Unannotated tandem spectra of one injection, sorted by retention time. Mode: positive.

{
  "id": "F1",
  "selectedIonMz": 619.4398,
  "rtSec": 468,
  "ions": [[113.135, 37.0], [126.056, 35.7], [264.270, 60.4], [289.998, 35.1], [292.726, 38.3], [399.938, 50.0], [412.264, 42.2], [415.979, 36.4], [475.993, 49.3], [491.335, 39.0], [540.008, 83.1], [541.002, 40.3], [558.023, 37.7], [619.433, 100.0]]
}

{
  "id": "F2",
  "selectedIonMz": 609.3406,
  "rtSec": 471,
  "ions": [[104.108, 10.3], [184.071, 10.3], [185.077, 6.2], [248.250, 10.5], [248.945, 11.2], [263.177, 8.2], [311.257, 7.7], [337.232, 8.7], [353.324, 6.0], [418.995, 8.4], [443.922, 6.8], [527.017, 10.3], [575.187, 6.2], [609.341, 100.0]]
}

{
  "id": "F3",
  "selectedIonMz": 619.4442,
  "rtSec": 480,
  "ions": [[121.065, 41.4], [164.929, 51.0], [289.934, 42.7], [318.889, 40.7], [337.955, 49.0], [374.993, 49.7], [383.190, 42.7], [391.972, 47.6], [393.966, 48.3], [477.012, 40.7], [540.011, 100.0], [558.026, 50.3], [559.007, 44.1], [619.444, 64.2]]
}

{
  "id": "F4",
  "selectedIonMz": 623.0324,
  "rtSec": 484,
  "ions": [[170.980, 25.4], [220.079, 28.1], [336.123, 25.4], [352.935, 30.3], [413.974, 25.0], [415.971, 39.9], [475.984, 46.1], [477.984, 25.0], [487.092, 28.1], [540.006, 69.8], [541.008, 54.4], [558.026, 25.0], [606.039, 25.9], [623.032, 100.0]]
}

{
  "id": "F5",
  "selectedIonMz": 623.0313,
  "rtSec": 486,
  "ions": [[146.986, 23.9], [168.004, 22.4], [190.973, 24.6], [292.009, 22.4], [373.954, 24.6], [393.973, 25.0], [413.974, 35.6], [440.408, 22.4], [475.994, 27.7], [477.977, 45.5], [540.004, 100.0], [546.385, 22.0], [558.008, 22.0], [623.023, 74.6]]
}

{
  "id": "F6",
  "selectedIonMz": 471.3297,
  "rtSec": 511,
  "ions": [[82.949, 16.5], [101.068, 15.9], [105.000, 16.8], [170.123, 16.5], [180.869, 13.9], [213.050, 16.2], [242.139, 12.4], [304.969, 15.6], [316.780, 13.0], [355.185, 15.3], [468.521, 16.5], [468.551, 14.5], [469.322, 22.0], [471.329, 100.0]]
}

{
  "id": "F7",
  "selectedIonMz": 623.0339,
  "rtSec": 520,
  "ions": [[149.948, 20.7], [171.147, 20.0], [183.978, 19.0], [252.287, 19.7], [264.271, 51.3], [289.939, 31.9], [332.996, 19.3], [333.949, 24.2], [353.002, 23.2], [416.954, 21.8], [475.984, 36.1], [477.991, 19.7], [540.000, 28.8], [623.035, 100.0]]
}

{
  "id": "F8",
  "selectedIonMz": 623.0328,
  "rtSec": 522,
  "ions": [[228.973, 19.3], [264.267, 33.7], [269.945, 19.9], [272.223, 18.7], [286.317, 20.3], [413.971, 29.6], [415.965, 17.5], [454.727, 19.3], [455.986, 18.7], [475.999, 18.4], [477.028, 24.6], [540.005, 100.0], [558.058, 18.4], [623.032, 64.8]]
}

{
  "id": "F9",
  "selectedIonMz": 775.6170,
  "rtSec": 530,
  "ions": [[102.051, 9.9], [121.102, 14.7], [124.998, 21.9], [164.934, 8.8], [184.072, 100.0], [194.999, 9.1], [265.267, 9.6], [339.282, 9.8], [352.278, 8.4], [499.920, 9.1], [597.495, 10.2], [631.564, 13.2], [632.574, 10.2], [633.571, 12.9]]
}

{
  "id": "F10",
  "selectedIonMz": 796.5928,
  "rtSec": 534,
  "ions": [[146.981, 15.0], [184.074, 100.0], [243.050, 14.8], [302.209, 15.2], [308.074, 13.2], [412.385, 14.1], [520.303, 13.9], [606.867, 15.2], [608.970, 13.4], [653.551, 18.7], [653.761, 15.2], [655.546, 18.5], [737.537, 12.0], [793.366, 12.7]]
}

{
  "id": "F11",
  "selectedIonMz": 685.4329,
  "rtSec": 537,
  "ions": [[117.091, 11.3], [184.074, 17.7], [219.935, 9.4], [274.843, 10.4], [278.281, 10.9], [299.024, 10.9], [331.220, 9.8], [367.280, 9.8], [447.305, 12.2], [452.276, 10.9], [547.463, 13.2], [653.557, 10.0], [682.704, 9.4], [685.437, 100.0]]
}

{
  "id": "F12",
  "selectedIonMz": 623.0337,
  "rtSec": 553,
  "ions": [[181.970, 33.2], [184.073, 53.8], [264.268, 53.8], [272.158, 30.3], [310.987, 30.3], [336.962, 30.8], [398.191, 31.3], [413.973, 49.1], [415.965, 38.0], [465.386, 33.2], [540.010, 100.0], [540.091, 30.8], [558.005, 79.3], [623.031, 77.9]]
}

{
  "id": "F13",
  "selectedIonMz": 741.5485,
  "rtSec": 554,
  "ions": [[120.969, 13.2], [148.903, 13.6], [164.008, 25.0], [169.104, 13.4], [184.075, 47.5], [195.010, 18.8], [310.301, 14.9], [542.318, 14.3], [599.504, 28.7], [601.515, 28.7], [603.531, 100.0], [604.539, 46.7], [605.549, 17.5], [682.476, 22.7]]
}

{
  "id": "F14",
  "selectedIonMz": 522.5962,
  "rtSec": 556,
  "ions": [[150.053, 4.8], [184.070, 5.7], [201.165, 7.7], [270.320, 6.7], [296.278, 5.1], [300.260, 5.4], [310.326, 5.4], [319.031, 7.1], [334.165, 6.1], [375.128, 6.4], [403.169, 6.1], [423.234, 5.4], [425.395, 7.2], [522.595, 100.0]]
}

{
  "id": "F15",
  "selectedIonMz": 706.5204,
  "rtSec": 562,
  "ions": [[80.948, 12.4], [87.071, 13.4], [117.091, 37.2], [175.133, 19.3], [184.073, 100.0], [185.077, 41.7], [233.174, 18.1], [349.274, 12.6], [421.269, 12.6], [563.536, 12.6], [565.552, 13.0], [605.560, 27.2], [606.547, 23.0], [664.451, 12.6]]
}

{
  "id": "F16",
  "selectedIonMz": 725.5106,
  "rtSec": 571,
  "ions": [[126.852, 16.5], [184.076, 33.5], [215.143, 13.6], [339.276, 13.6], [341.303, 13.0], [386.732, 14.0], [587.524, 19.8], [627.528, 15.2], [663.456, 26.1], [664.453, 16.1], [685.440, 100.0], [686.441, 35.6], [687.436, 15.4], [725.511, 38.7]]
}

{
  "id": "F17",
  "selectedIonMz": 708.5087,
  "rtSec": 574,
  "ions": [[123.116, 15.2], [142.882, 12.3], [184.073, 100.0], [185.076, 15.8], [215.133, 14.1], [311.297, 13.0], [319.258, 11.6], [369.149, 12.1], [478.336, 11.6], [551.323, 15.2], [565.545, 14.9], [607.423, 13.0], [663.446, 22.9], [665.457, 12.3]]
}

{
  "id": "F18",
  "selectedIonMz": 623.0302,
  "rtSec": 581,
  "ions": [[81.070, 31.1], [208.967, 31.6], [252.277, 34.5], [264.270, 93.7], [265.271, 81.1], [289.950, 60.2], [291.007, 35.9], [393.973, 32.5], [475.996, 34.5], [477.988, 51.4], [540.007, 95.1], [620.431, 35.4], [621.422, 40.8], [623.027, 100.0]]
}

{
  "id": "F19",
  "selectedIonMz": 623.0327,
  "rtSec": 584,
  "ions": [[114.092, 23.3], [202.108, 36.1], [252.269, 32.3], [264.269, 42.7], [282.279, 33.7], [313.270, 25.4], [437.173, 28.1], [455.988, 27.8], [475.986, 37.2], [540.003, 100.0], [541.015, 36.8], [558.014, 33.3], [619.368, 23.6], [623.030, 95.2]]
}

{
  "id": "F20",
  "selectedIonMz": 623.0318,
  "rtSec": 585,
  "ions": [[264.266, 40.3], [282.280, 41.1], [289.941, 27.1], [331.958, 28.0], [352.956, 27.6], [393.988, 32.6], [476.000, 31.4], [477.015, 33.5], [477.059, 28.4], [477.991, 55.1], [540.012, 81.3], [620.363, 31.8], [620.400, 39.8], [623.034, 100.0]]
}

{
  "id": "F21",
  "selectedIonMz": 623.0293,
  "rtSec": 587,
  "ions": [[115.075, 20.4], [264.267, 100.0], [267.885, 21.1], [273.208, 23.5], [282.280, 37.1], [333.950, 21.4], [415.973, 29.4], [455.987, 26.3], [475.988, 25.1], [477.982, 22.3], [540.005, 73.4], [558.020, 21.1], [620.362, 26.9], [623.037, 68.7]]
}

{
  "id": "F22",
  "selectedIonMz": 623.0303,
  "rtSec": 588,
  "ions": [[125.995, 29.9], [264.268, 100.0], [265.270, 23.5], [310.312, 23.3], [311.950, 19.3], [331.949, 27.5], [351.958, 26.7], [455.987, 24.5], [475.997, 31.7], [477.993, 38.1], [540.008, 94.3], [558.024, 30.7], [559.018, 22.3], [623.031, 62.6]]
}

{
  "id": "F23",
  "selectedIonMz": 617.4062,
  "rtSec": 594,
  "ions": [[102.092, 25.8], [137.106, 43.4], [143.117, 29.3], [157.125, 32.3], [261.160, 25.8], [273.201, 25.8], [293.016, 28.3], [317.124, 30.8], [335.220, 26.3], [415.252, 28.3], [417.239, 37.9], [420.698, 32.8], [470.762, 28.3], [615.579, 100.0]]
}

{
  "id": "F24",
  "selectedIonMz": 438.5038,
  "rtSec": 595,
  "ions": [[149.015, 11.7], [184.170, 8.3], [191.179, 11.3], [196.206, 11.5], [200.213, 7.6], [214.252, 9.1], [228.201, 13.4], [249.093, 7.2], [283.288, 7.6], [391.221, 6.9], [421.004, 14.1], [435.807, 7.0], [436.189, 10.0], [438.503, 100.0]]
}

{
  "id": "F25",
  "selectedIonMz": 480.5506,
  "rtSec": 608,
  "ions": [[184.073, 11.0], [200.199, 11.4], [212.235, 13.0], [253.039, 13.2], [254.286, 13.4], [256.272, 12.8], [263.237, 10.6], [277.281, 10.0], [282.313, 12.8], [324.197, 11.8], [411.078, 10.2], [438.155, 11.2], [441.289, 10.2], [480.550, 100.0]]
}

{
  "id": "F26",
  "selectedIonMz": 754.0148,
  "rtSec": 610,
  "ions": [[87.044, 53.4], [145.084, 25.7], [184.074, 100.0], [200.124, 49.9], [203.127, 46.1], [229.145, 30.3], [287.187, 15.8], [321.211, 15.8], [495.317, 18.0], [591.355, 19.3], [649.397, 17.1], [697.488, 17.4], [751.535, 20.0], [752.456, 20.9]]
}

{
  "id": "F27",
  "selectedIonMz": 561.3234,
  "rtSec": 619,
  "ions": [[135.118, 7.6], [189.043, 7.9], [281.295, 14.7], [282.278, 100.0], [282.320, 11.2], [295.268, 7.4], [299.303, 18.7], [310.310, 65.0], [310.361, 11.5], [321.203, 7.1], [327.336, 17.1], [559.382, 34.2], [559.512, 27.0], [561.325, 29.4]]
}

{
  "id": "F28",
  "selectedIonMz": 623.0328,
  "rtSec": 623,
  "ions": [[133.104, 36.6], [150.036, 39.0], [252.268, 37.5], [264.269, 35.1], [265.273, 52.4], [331.945, 33.2], [477.997, 48.1], [540.009, 69.3], [542.012, 42.3], [558.018, 38.5], [620.370, 37.0], [620.567, 46.7], [621.432, 37.5], [623.037, 100.0]]
}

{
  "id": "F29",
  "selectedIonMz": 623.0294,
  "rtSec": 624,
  "ions": [[231.080, 20.3], [252.279, 21.7], [264.266, 69.4], [329.064, 20.3], [333.246, 18.2], [356.256, 19.6], [540.007, 27.5], [604.599, 39.5], [604.683, 18.6], [605.606, 27.1], [619.356, 20.6], [619.445, 46.7], [621.405, 20.6], [623.031, 100.0]]
}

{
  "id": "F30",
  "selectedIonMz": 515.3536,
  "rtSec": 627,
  "ions": [[122.016, 11.3], [252.872, 11.6], [283.258, 14.6], [284.266, 20.4], [336.258, 11.6], [381.806, 13.0], [398.401, 10.9], [401.275, 11.3], [457.312, 12.0], [469.323, 22.9], [512.560, 12.0], [513.415, 15.5], [513.532, 12.0], [515.354, 100.0]]
}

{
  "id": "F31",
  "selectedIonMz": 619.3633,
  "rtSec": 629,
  "ions": [[117.974, 12.7], [187.144, 12.7], [226.035, 12.2], [226.953, 12.4], [247.173, 13.5], [249.184, 12.4], [251.177, 14.9], [258.089, 13.1], [268.992, 16.0], [283.154, 13.5], [455.979, 16.2], [475.997, 19.6], [616.394, 13.3], [619.371, 100.0]]
}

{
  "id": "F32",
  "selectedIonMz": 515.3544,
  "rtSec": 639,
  "ions": [[165.011, 12.9], [182.093, 15.1], [198.140, 14.0], [211.217, 14.2], [217.117, 12.6], [236.882, 14.4], [283.263, 14.6], [283.291, 12.6], [284.265, 13.5], [304.778, 14.9], [367.299, 13.7], [470.330, 13.1], [490.797, 12.9], [515.357, 100.0]]
}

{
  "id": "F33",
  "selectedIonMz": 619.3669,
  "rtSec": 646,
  "ions": [[187.903, 23.9], [282.355, 29.8], [309.181, 31.4], [339.334, 25.1], [351.951, 23.1], [352.969, 25.1], [354.940, 24.7], [393.961, 43.1], [540.002, 40.4], [558.012, 47.9], [574.368, 24.3], [616.580, 27.4], [617.397, 25.9], [619.367, 100.0]]
}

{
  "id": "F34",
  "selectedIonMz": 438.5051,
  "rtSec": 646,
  "ions": [[87.044, 12.6], [124.091, 7.3], [127.071, 10.8], [171.121, 11.0], [184.075, 10.6], [185.129, 6.5], [185.234, 5.9], [189.159, 11.4], [213.013, 9.8], [256.259, 11.6], [268.318, 13.6], [337.181, 6.9], [438.506, 100.0]]
}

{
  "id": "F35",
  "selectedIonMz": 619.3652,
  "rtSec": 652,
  "ions": [[88.049, 20.7], [107.970, 21.4], [137.129, 18.9], [248.936, 18.0], [265.289, 17.3], [282.298, 17.3], [310.048, 17.3], [327.343, 23.2], [332.300, 17.0], [438.337, 18.9], [478.992, 18.9], [483.379, 18.0], [558.007, 35.0], [619.364, 100.0]]
}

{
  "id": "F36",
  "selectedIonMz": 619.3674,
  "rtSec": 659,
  "ions": [[134.998, 25.0], [228.015, 28.1], [252.989, 30.8], [264.269, 25.0], [269.939, 30.3], [279.194, 25.9], [290.932, 31.2], [351.958, 46.0], [540.006, 26.8], [541.670, 33.9], [558.021, 30.3], [616.608, 25.0], [617.428, 34.4], [619.369, 100.0]]
}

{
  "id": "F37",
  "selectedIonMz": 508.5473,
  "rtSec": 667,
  "ions": [[125.103, 15.8], [131.069, 16.9], [133.086, 12.5], [146.907, 12.1], [193.197, 11.2], [228.252, 13.0], [256.164, 11.2], [256.267, 30.3], [279.946, 11.4], [284.299, 17.6], [284.327, 14.5], [336.802, 14.1], [506.577, 17.8], [508.551, 100.0]]
}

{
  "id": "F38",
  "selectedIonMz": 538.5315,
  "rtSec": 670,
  "ions": [[175.022, 7.0], [176.065, 7.1], [239.896, 7.0], [256.263, 11.6], [264.270, 16.5], [281.294, 13.0], [282.279, 100.0], [283.281, 23.4], [284.292, 9.7], [299.307, 20.5], [300.308, 11.3], [312.313, 7.1], [408.794, 8.2], [536.601, 13.7]]
}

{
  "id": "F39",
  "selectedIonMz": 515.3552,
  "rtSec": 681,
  "ions": [[123.116, 15.0], [128.830, 14.4], [137.057, 13.8], [149.131, 13.1], [199.000, 14.4], [215.066, 12.1], [284.266, 16.3], [295.180, 12.1], [305.161, 12.5], [306.799, 15.5], [318.793, 30.3], [352.999, 12.1], [513.341, 21.0], [515.357, 100.0]]
}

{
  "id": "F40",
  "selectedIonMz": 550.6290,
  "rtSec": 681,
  "ions": [[93.069, 10.8], [106.965, 10.8], [133.090, 13.7], [182.085, 10.3], [215.912, 9.3], [242.285, 10.3], [252.287, 9.1], [270.275, 10.8], [278.248, 9.7], [282.282, 10.8], [286.304, 9.7], [464.534, 9.1], [496.695, 12.9], [550.626, 100.0]]
}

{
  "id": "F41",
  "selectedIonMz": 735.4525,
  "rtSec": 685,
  "ions": [[87.039, 14.1], [161.085, 16.3], [184.072, 100.0], [268.960, 17.3], [374.240, 23.5], [413.206, 15.2], [425.003, 19.7], [433.284, 16.5], [553.850, 16.3], [567.415, 14.7], [598.479, 14.4], [680.687, 14.1], [733.562, 14.4], [735.455, 53.9]]
}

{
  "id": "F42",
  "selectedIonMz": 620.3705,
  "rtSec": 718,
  "ions": [[80.946, 49.3], [173.186, 47.1], [218.922, 50.7], [264.273, 52.1], [291.873, 48.6], [372.986, 50.7], [413.981, 45.0], [415.965, 45.0], [539.998, 70.7], [558.025, 49.3], [573.358, 45.7], [574.369, 62.1], [618.400, 64.3], [620.372, 100.0]]
}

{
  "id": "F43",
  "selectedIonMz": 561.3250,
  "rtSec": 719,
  "ions": [[121.067, 18.9], [146.108, 18.9], [158.959, 15.1], [203.104, 19.7], [233.119, 14.6], [273.159, 16.7], [282.279, 18.9], [343.134, 14.0], [470.331, 14.3], [515.321, 30.2], [546.023, 15.4], [559.380, 100.0], [559.519, 42.6], [561.326, 96.2]]
}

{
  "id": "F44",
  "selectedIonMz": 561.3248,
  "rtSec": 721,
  "ions": [[90.979, 16.8], [124.849, 15.5], [204.057, 12.5], [235.962, 12.0], [293.223, 12.3], [310.310, 14.2], [310.871, 21.0], [470.309, 12.0], [504.299, 12.7], [557.636, 14.0], [559.375, 45.3], [559.519, 51.2], [559.614, 20.6], [561.323, 100.0]]
}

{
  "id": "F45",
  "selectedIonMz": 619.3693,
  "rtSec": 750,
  "ions": [[107.082, 17.0], [274.781, 12.4], [280.272, 17.5], [304.235, 12.2], [344.189, 12.7], [392.252, 12.2], [417.260, 13.2], [430.685, 16.5], [516.330, 13.6], [565.031, 14.4], [585.224, 12.2], [617.402, 14.8], [617.600, 17.9], [619.366, 100.0]]
}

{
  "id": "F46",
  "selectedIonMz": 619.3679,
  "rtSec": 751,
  "ions": [[79.053, 19.7], [93.069, 22.8], [196.869, 18.1], [216.921, 18.1], [226.956, 22.2], [236.934, 19.7], [289.944, 21.9], [393.956, 21.9], [540.021, 21.3], [573.359, 20.6], [594.904, 21.6], [596.141, 19.4], [617.609, 19.7], [619.366, 100.0]]
}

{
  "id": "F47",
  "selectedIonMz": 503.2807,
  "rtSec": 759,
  "ions": [[162.999, 33.0], [201.088, 15.6], [206.897, 17.7], [231.053, 19.5], [236.141, 17.1], [247.051, 20.1], [257.118, 15.9], [372.168, 15.6], [376.309, 18.3], [458.282, 21.0], [458.374, 17.1], [469.140, 21.0], [501.505, 15.6], [503.282, 100.0]]
}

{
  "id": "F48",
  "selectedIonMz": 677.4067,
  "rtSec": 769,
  "ions": [[150.850, 21.5], [210.167, 25.1], [278.284, 12.7], [292.306, 20.9], [292.338, 14.7], [295.146, 17.4], [314.954, 17.4], [349.199, 14.5], [553.404, 12.7], [597.884, 13.9], [607.385, 28.6], [664.452, 14.5], [675.516, 16.5], [677.400, 100.0]]
}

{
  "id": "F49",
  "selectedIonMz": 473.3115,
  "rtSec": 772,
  "ions": [[139.049, 12.1], [146.969, 18.1], [160.034, 14.1], [258.226, 12.1], [284.292, 10.2], [318.790, 17.2], [319.156, 9.3], [357.146, 9.1], [369.108, 10.4], [403.225, 10.6], [470.542, 9.3], [471.328, 100.0], [471.376, 16.1], [473.308, 26.7]]
}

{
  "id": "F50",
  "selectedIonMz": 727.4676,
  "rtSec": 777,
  "ions": [[145.085, 9.4], [200.204, 8.5], [206.139, 9.4], [233.205, 9.4], [287.180, 11.0], [605.550, 10.7], [672.631, 8.5], [685.430, 100.0], [686.436, 63.6], [687.444, 23.6], [687.626, 8.7], [688.424, 10.6], [725.493, 15.2], [725.531, 10.5]]
}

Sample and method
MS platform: maXis
Preparation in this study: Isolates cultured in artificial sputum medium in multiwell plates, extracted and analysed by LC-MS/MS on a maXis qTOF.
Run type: pooled QC
Data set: CF Strains ASM Media
MassIVE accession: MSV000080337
